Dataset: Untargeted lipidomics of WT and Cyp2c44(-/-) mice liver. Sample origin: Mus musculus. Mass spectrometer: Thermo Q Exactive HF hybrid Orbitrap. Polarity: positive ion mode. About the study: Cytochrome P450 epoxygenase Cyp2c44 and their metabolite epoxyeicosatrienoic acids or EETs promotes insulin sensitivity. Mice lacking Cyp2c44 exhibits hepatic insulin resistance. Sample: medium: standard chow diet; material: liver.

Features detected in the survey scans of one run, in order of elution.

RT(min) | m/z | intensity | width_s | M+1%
1.47 | 267.1207 | 4.6e6 | 8 | -
1.47 | 293.1365 | 4.4e6 | 8 | -
1.47 | 277.1047 | 4.2e6 | 6 | -
1.47 | 355.1736 | 3.7e6 | 13 | -
1.47 | 321.1309 | 2.9e6 | 13 | -
1.47 | 297.1323 | 2.9e6 | 12 | -
1.47 | 293.0785 | 2.9e6 | 6 | -
1.47 | 355.1154 | 2.8e6 | 11 | -
1.47 | 353.0997 | 2.6e6 | 7 | -
1.47 | 291.1202 | 2.4e6 | 7 | -
1.47 | 283.0943 | 2.3e6 | 7 | -
1.47 | 327.1205 | 2.3e6 | 8 | -
1.47 | 351.1413 | 2.3e6 | 8 | -
1.47 | 253.1049 | 2.3e6 | 7 | -
1.47 | 234.1336 | 2.0e6 | 11 | -
1.47 | 309.1099 | 1.9e6 | 7 | -
1.47 | 369.1310 | 1.9e6 | 14 | -
1.47 | 367.1153 | 1.8e6 | 7 | -
1.47 | 337.1049 | 1.8e6 | 13 | -
1.47 | 325.1258 | 1.8e6 | 7 | -
1.47 | 329.1360 | 1.8e6 | 7 | -
1.47 | 307.0943 | 1.7e6 | 6 | -
1.47 | 371.1465 | 1.6e6 | 6 | -
1.47 | 541.2611 | 1.5e6 | 11 | -
1.47 | 281.0995 | 1.4e6 | 4 | -
1.47 | 343.1154 | 1.4e6 | 8 | -
1.47 | 383.1465 | 1.3e6 | 25 | -
1.47 | 369.1521 | 1.2e6 | 8 | -
1.47 | 269.0787 | 1.2e6 | 5 | -
1.47 | 381.1309 | 1.2e6 | 9 | -
1.47 | 367.1363 | 1.1e6 | 6 | -
1.47 | 357.1511 | 1.1e6 | 4 | -
1.47 | 411.1620 | 1.0e6 | 7 | -
1.48 | 255.1226 | 9.7e6 | 10 | 13
1.48 | 213.1120 | 8.0e6 | 11 | 13
1.48 | 341.1572 | 7.3e6 | 8 | 15
1.48 | 279.1203 | 6.8e6 | 6 | 13
1.48 | 311.1469 | 6.4e6 | 12 | 14
1.48 | 295.0943 | 5.4e6 | 6 | -
1.48 | 261.2285 | 3.7e6 | 10 | -
1.48 | 337.1256 | 3.1e6 | 7 | -
1.48 | 409.1831 | 2.8e6 | 13 | -
1.48 | 365.1570 | 2.6e6 | 12 | -
1.48 | 353.1358 | 2.5e6 | 7 | -
1.48 | 383.1677 | 2.4e6 | 17 | -
1.48 | 395.1676 | 2.4e6 | 12 | -
1.48 | 380.1911 | 2.3e6 | 10 | -
1.48 | 201.1118 | 1.7e6 | 12 | -
1.48 | 411.1413 | 1.7e6 | 12 | -
1.48 | 399.1414 | 1.5e6 | 23 | -
1.48 | 415.1725 | 1.4e6 | 8 | -
1.48 | 220.1180 | 1.3e6 | 7 | -
1.48 | 271.1166 | 1.2e6 | 8 | -
1.48 | 355.1357 | 1.2e6 | 7 | -
1.48 | 345.1309 | 1.2e6 | 5 | -
1.48 | 259.1176 | 1.1e6 | 6 | -
1.48 | 629.3153 | 1.0e6 | 8 | -
1.48 | 333.1909 | 9.8e5 | 7 | -
1.48 | 351.1208 | 9.8e5 | 11 | -
1.50 | 269.1381 | 8.2e6 | 12 | 16
1.50 | 292.1753 | 7.7e6 | 11 | 14
1.50 | 286.1649 | 7.6e6 | 15 | 15
1.50 | 276.1442 | 6.1e6 | 11 | -
1.50 | 350.2172 | 4.9e6 | 11 | -
1.50 | 337.1622 | 4.7e6 | 9 | -
1.50 | 287.1488 | 3.2e6 | 12 | -
1.50 | 232.1543 | 3.0e6 | 19 | -
1.50 | 348.1653 | 3.0e6 | 11 | -
1.50 | 413.2156 | 2.1e6 | 21 | -
1.50 | 264.1805 | 1.9e6 | 10 | -
1.50 | 335.1463 | 1.6e6 | 12 | -
1.50 | 585.2887 | 1.4e6 | 12 | -
1.50 | 218.1387 | 1.3e6 | 14 | -
1.50 | 425.1570 | 1.3e6 | 6 | -
1.50 | 359.1465 | 1.2e6 | 7 | -
1.50 | 294.1911 | 1.2e6 | 9 | -
1.50 | 244.1180 | 1.1e6 | 6 | -
1.50 | 411.1774 | 1.1e6 | 4 | -
1.50 | 249.1097 | 1.0e6 | 6 | -
1.50 | 393.1520 | 1.0e6 | 5 | -
1.51 | 230.1387 | 6.2e6 | 9 | -
1.51 | 399.1993 | 4.1e6 | 17 | -
1.51 | 533.3250 | 4.1e6 | 5 | -
1.51 | 245.1384 | 4.0e6 | 11 | -
1.51 | 281.1377 | 3.3e6 | 12 | -
1.51 | 242.1386 | 3.2e6 | 9 | -
1.51 | 338.2171 | 3.1e6 | 12 | -
1.51 | 324.2016 | 2.9e6 | 10 | -
1.51 | 300.1441 | 2.7e6 | 11 | -
1.51 | 327.1420 | 2.5e6 | 12 | -
1.51 | 237.1121 | 2.3e6 | 15 | -
1.51 | 264.1441 | 1.9e6 | 9 | -
1.51 | 291.1798 | 1.7e6 | 10 | -
1.51 | 273.1333 | 1.7e6 | 11 | -
1.51 | 436.2174 | 1.5e6 | 11 | -
1.51 | 315.1435 | 1.5e6 | 11 | -
1.51 | 304.1390 | 1.4e6 | 10 | -
1.51 | 266.1598 | 1.4e6 | 5 | -
1.51 | 424.2537 | 1.3e6 | 11 | -
1.51 | 323.0892 | 1.3e6 | 7 | -
